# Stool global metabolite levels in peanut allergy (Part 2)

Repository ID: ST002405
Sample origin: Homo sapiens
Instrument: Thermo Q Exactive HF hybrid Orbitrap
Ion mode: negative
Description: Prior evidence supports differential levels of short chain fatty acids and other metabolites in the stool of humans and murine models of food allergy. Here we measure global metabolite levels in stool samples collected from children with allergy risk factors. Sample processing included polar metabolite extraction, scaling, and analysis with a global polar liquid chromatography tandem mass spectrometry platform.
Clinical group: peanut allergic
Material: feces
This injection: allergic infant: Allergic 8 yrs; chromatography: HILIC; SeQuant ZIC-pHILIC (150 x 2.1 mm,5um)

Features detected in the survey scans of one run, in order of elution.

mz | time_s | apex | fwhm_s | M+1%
87.030 | 463 | 4.1e4 | 20 | -
73.017 | 463 | 3.8e4 | 34 | -
402.151 | 463 | 3.4e4 | 14 | -
289.141 | 463 | 3.3e4 | 8 | -
133.050 | 464 | 1.7e5 | 10 | -
272.077 | 464 | 1.6e5 | 27 | -
134.048 | 464 | 1.1e5 | 9 | -
293.107 | 464 | 1.0e5 | 16 | -
185.045 | 464 | 9.7e4 | 17 | -
245.067 | 464 | 8.6e4 | 14 | -
287.104 | 464 | 7.9e4 | 16 | -
157.050 | 464 | 6.9e4 | 16 | -
155.034 | 464 | 6.9e4 | 9 | -
174.040 | 464 | 6.2e4 | 11 | -
277.068 | 464 | 4.7e4 | 9 | -
205.035 | 464 | 4.2e4 | 17 | -
196.061 | 464 | 3.9e4 | 17 | -
198.076 | 464 | 3.9e4 | 11 | -
116.034 | 464 | 3.8e4 | 17 | -
317.088 | 464 | 3.7e4 | 8 | -
333.094 | 464 | 3.5e4 | 11 | -
227.047 | 464 | 3.5e4 | 13 | -
362.063 | 466 | 1.5e5 | 8 | -
495.184 | 466 | 1.5e5 | 13 | -
129.055 | 466 | 9.8e4 | 10 | -
287.150 | 466 | 7.8e4 | 18 | -
199.061 | 466 | 7.7e4 | 17 | -
303.072 | 466 | 7.4e4 | 12 | -
217.072 | 466 | 7.3e4 | 15 | -
157.061 | 466 | 7.0e4 | 13 | -
257.162 | 466 | 6.4e4 | 15 | -
154.062 | 466 | 5.5e4 | 20 | -
499.157 | 466 | 5.4e4 | 12 | -
238.072 | 466 | 5.1e4 | 16 | -
212.056 | 466 | 5.0e4 | 18 | -
114.935 | 466 | 4.9e4 | 37 | -
314.099 | 466 | 4.8e4 | 13 | -
97.028 | 466 | 4.7e4 | 15 | -
129.091 | 466 | 4.7e4 | 13 | -
177.076 | 466 | 4.6e4 | 27 | -
247.082 | 466 | 4.5e4 | 21 | -
144.066 | 466 | 4.5e4 | 19 | -
306.091 | 466 | 4.0e4 | 18 | -
128.070 | 466 | 4.0e4 | 7 | -
330.119 | 466 | 3.8e4 | 57 | -
309.119 | 466 | 3.8e4 | 29 | -
143.107 | 468 | 1.7e5 | 42 | -
115.039 | 468 | 1.3e5 | 28 | -
92.021 | 468 | 6.8e4 | 15 | -
440.178 | 468 | 6.5e4 | 8 | -
88.048 | 468 | 5.9e4 | 39 | -
237.061 | 468 | 5.3e4 | 21 | -
96.218 | 468 | 4.1e4 | 13 | -
249.062 | 469 | 2.1e5 | 93 | -
135.065 | 469 | 1.9e5 | 13 | -
139.039 | 469 | 1.8e5 | 13 | -
330.106 | 469 | 1.8e5 | 21 | -
307.103 | 469 | 1.7e5 | 78 | -
121.029 | 469 | 1.6e5 | 26 | -
201.391 | 469 | 1.6e5 | 5 | -
145.050 | 469 | 1.4e5 | 10 | -
137.023 | 469 | 1.4e5 | 16 | -
358.089 | 469 | 1.4e5 | 10 | -
207.043 | 469 | 1.3e5 | 15 | -
156.066 | 469 | 1.3e5 | 17 | -
160.040 | 469 | 1.1e5 | 13 | -
230.114 | 469 | 1.1e5 | 11 | -
189.040 | 469 | 1.0e5 | 15 | -
283.094 | 469 | 1.0e5 | 12 | -
171.138 | 469 | 9.6e4 | 35 | -
413.099 | 469 | 9.3e4 | 10 | -
143.034 | 469 | 9.3e4 | 79 | -
134.048 | 469 | 7.5e4 | 5 | -
191.002 | 469 | 7.4e4 | 12 | -
205.345 | 469 | 6.6e4 | 8 | -
180.066 | 469 | 6.4e4 | 15 | -
169.050 | 469 | 5.3e4 | 8 | -
361.140 | 469 | 3.7e4 | 10 | -
91.039 | 471 | 1.8e5 | 13 | -
286.054 | 471 | 1.8e5 | 17 | -
165.055 | 471 | 1.7e5 | 43 | -
297.109 | 471 | 1.5e5 | 16 | -
285.109 | 471 | 1.1e5 | 13 | -
175.024 | 471 | 1.0e5 | 16 | -
96.969 | 471 | 9.9e4 | 74 | -
431.107 | 471 | 7.9e4 | 6 | -
233.154 | 471 | 7.0e4 | 25 | -
470.153 | 473 | 1.2e5 | 13 | -
186.077 | 473 | 1.2e5 | 16 | -
137.024 | 473 | 1.1e5 | 16 | -
219.087 | 473 | 8.0e4 | 10 | -
264.055 | 473 | 7.3e4 | 10 | -
339.072 | 473 | 6.9e4 | 9 | -
266.089 | 473 | 6.3e4 | 15 | -
225.057 | 473 | 6.2e4 | 9 | -
231.123 | 473 | 6.0e4 | 18 | -
89.038 | 473 | 5.9e4 | 32 | -
128.071 | 474 | 1.8e5 | 11 | -
202.755 | 474 | 1.6e5 | 17 | -
201.392 | 474 | 1.6e5 | 12 | -
143.071 | 474 | 1.2e5 | 24 | -
301.997 | 474 | 1.2e5 | 12 | -
140.985 | 474 | 7.7e4 | 8 | -
417.152 | 474 | 7.3e4 | 8 | -
165.041 | 474 | 6.6e4 | 22 | -
199.170 | 474 | 6.5e4 | 44 | -
117.018 | 474 | 6.1e4 | 8 | -
228.068 | 474 | 5.9e4 | 10 | -
277.093 | 476 | 1.9e5 | 31 | -
268.044 | 476 | 1.4e5 | 17 | -
88.039 | 476 | 1.0e5 | 30 | -
189.087 | 476 | 9.1e4 | 15 | -
136.040 | 476 | 8.7e4 | 10 | -
123.901 | 476 | 8.0e4 | 22 | -
117.055 | 476 | 7.6e4 | 34 | -
174.985 | 476 | 7.1e4 | 35 | -
300.354 | 476 | 6.5e4 | 15 | -
103.998 | 476 | 6.2e4 | 11 | -
103.039 | 476 | 6.0e4 | 18 | -
201.445 | 476 | 3.7e4 | 15 | -
143.107 | 477 | 1.9e5 | 25 | -
185.056 | 477 | 1.1e5 | 20 | -
306.119 | 477 | 1.1e5 | 19 | -
205.080 | 477 | 8.4e4 | 8 | -
167.001 | 477 | 8.1e4 | 7 | -
113.023 | 477 | 7.8e4 | 16 | -
87.008 | 477 | 7.8e4 | 45 | -
405.004 | 477 | 7.5e4 | 14 | -
434.131 | 477 | 7.2e4 | 18 | -
279.072 | 477 | 6.9e4 | 8 | -
526.178 | 477 | 6.8e4 | 24 | -
179.038 | 477 | 6.4e4 | 11 | -
147.029 | 477 | 6.1e4 | 18 | -
264.073 | 477 | 5.9e4 | 11 | -
202.702 | 477 | 5.7e4 | 15 | -
295.103 | 477 | 5.4e4 | 10 | -
510.183 | 477 | 5.4e4 | 18 | -
114.055 | 477 | 5.2e4 | 14 | -
124.040 | 477 | 4.3e4 | 67 | -
98.965 | 477 | 3.7e4 | 27 | -
121.786 | 477 | 3.4e4 | 16 | -
300.348 | 479 | 1.5e5 | 23 | -
142.050 | 479 | 1.1e5 | 18 | -
346.060 | 479 | 1.0e5 | 13 | -
229.156 | 479 | 9.0e4 | 20 | -
235.170 | 479 | 7.3e4 | 17 | -
165.030 | 479 | 7.2e4 | 11 | -
228.062 | 479 | 6.9e4 | 13 | -
305.070 | 479 | 6.6e4 | 14 | -
619.245 | 479 | 6.0e4 | 39 | -
201.041 | 479 | 5.2e4 | 10 | -
158.082 | 479 | 5.0e4 | 40 | -
325.114 | 479 | 4.9e4 | 14 | -
125.035 | 479 | 4.8e4 | 7 | -
98.966 | 479 | 4.2e4 | 18 | -
107.881 | 479 | 4.0e4 | 16 | -
121.029 | 481 | 1.2e5 | 111 | -
123.901 | 481 | 6.5e4 | 9 | -
376.161 | 481 | 6.1e4 | 10 | -
126.904 | 481 | 4.8e4 | 7 | -
171.102 | 481 | 4.8e4 | 8 | -
438.161 | 481 | 3.9e4 | 29 | -
276.109 | 481 | 3.8e4 | 13 | -
341.088 | 481 | 3.7e4 | 18 | -
93.018 | 481 | 3.3e4 | 21 | -
91.039 | 483 | 1.1e5 | 10 | -
131.090 | 483 | 1.1e5 | 12 | -
115.076 | 483 | 1.1e5 | 19 | -
288.109 | 483 | 7.1e4 | 26 | -
176.071 | 483 | 6.7e4 | 80 | -
234.098 | 483 | 6.7e4 | 13 | -
98.024 | 483 | 5.6e4 | 9 | -
508.167 | 483 | 5.4e4 | 12 | -
185.056 | 483 | 4.9e4 | 9 | -
364.069 | 483 | 4.8e4 | 9 | -
248.078 | 483 | 4.4e4 | 19 | -
94.996 | 483 | 4.1e4 | 17 | -
347.109 | 483 | 4.0e4 | 11 | -
204.030 | 483 | 4.0e4 | 8 | -
330.167 | 483 | 3.6e4 | 15 | -
130.113 | 483 | 3.4e4 | 12 | -
436.183 | 483 | 3.3e4 | 11 | -
170.045 | 483 | 3.3e4 | 8 | -
144.078 | 484 | 2.1e5 | 14 | -
90.970 | 484 | 1.2e5 | 60 | -
101.023 | 484 | 1.2e5 | 29 | -
173.093 | 484 | 1.0e5 | 22 | -
152.031 | 484 | 5.7e4 | 6 | -
406.135 | 484 | 5.5e4 | 12 | -
305.030 | 484 | 5.3e4 | 17 | -
96.976 | 484 | 4.8e4 | 8 | -
157.086 | 484 | 4.7e4 | 9 | -
140.006 | 484 | 4.5e4 | 11 | -
76.969 | 484 | 4.3e4 | 16 | -
218.067 | 484 | 4.0e4 | 14 | -
267.099 | 484 | 3.8e4 | 30 | -
364.125 | 484 | 3.6e4 | 14 | -
122.024 | 484 | 3.5e4 | 36 | -
217.588 | 484 | 3.3e4 | 15 | -
363.141 | 484 | 3.3e4 | 22 | -
